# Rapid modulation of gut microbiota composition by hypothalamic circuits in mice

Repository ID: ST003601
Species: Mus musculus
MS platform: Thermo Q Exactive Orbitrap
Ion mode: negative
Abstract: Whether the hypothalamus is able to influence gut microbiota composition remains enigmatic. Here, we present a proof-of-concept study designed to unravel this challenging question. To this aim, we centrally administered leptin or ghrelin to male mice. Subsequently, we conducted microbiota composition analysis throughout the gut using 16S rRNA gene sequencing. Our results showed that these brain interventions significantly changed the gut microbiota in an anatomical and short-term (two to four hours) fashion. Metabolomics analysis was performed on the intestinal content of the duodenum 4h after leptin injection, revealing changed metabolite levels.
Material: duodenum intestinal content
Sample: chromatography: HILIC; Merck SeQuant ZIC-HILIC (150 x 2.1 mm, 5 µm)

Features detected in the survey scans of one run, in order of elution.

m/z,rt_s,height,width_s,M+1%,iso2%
235.954,1020,4.7e5,115,-,-
91.027,1020,3.1e5,19,-,-
436.220,1020,2.0e5,13,-,-
229.156,1020,6.4e4,83,-,-
558.327,1020,6.1e4,13,-,-
313.931,1020,5.5e4,19,-,-
210.932,1020,5.2e4,32,-,-
174.042,1020,2.8e4,32,-,-
244.167,1023,3.3e5,16,-,-
127.016,1023,1.2e5,799,-,-
229.005,1023,1.1e5,42,-,-
308.162,1023,5.1e4,13,-,-
236.005,1023,3.5e4,19,-,-
450.286,1023,3.1e4,45,-,-
225.100,1026,8.4e5,13,-,-
91.029,1026,2.5e5,16,-,-
232.932,1026,7.5e4,29,-,-
135.972,1026,6.0e4,141,-,-
164.958,1026,4.6e4,51,-,-
249.942,1026,3.7e4,51,-,-
141.021,1026,3.4e4,90,-,-
473.226,1029,1.8e5,16,-,-
255.110,1033,3.6e5,13,-,-
131.073,1033,9.0e4,77,-,-
428.252,1033,8.6e4,13,-,-
91.097,1033,3.6e4,39,-,-
127.941,1033,3.2e4,16,-,-
192.930,1036,1.3e5,61,-,-
189.932,1036,1.0e5,35,-,-
299.919,1036,3.7e4,42,-,-
235.926,1039,1.4e5,26,-,-
131.084,1039,7.7e4,16,-,-
313.188,1042,1.0e5,19,-,-
246.988,1042,6.5e4,163,-,-
343.199,1042,5.1e4,23,-,-
197.023,1042,4.3e4,83,-,-
217.992,1042,3.5e4,77,-,-
82.947,1042,3.4e4,22,-,-
140.013,1042,3.0e4,26,-,-
130.063,1042,2.9e4,26,-,-
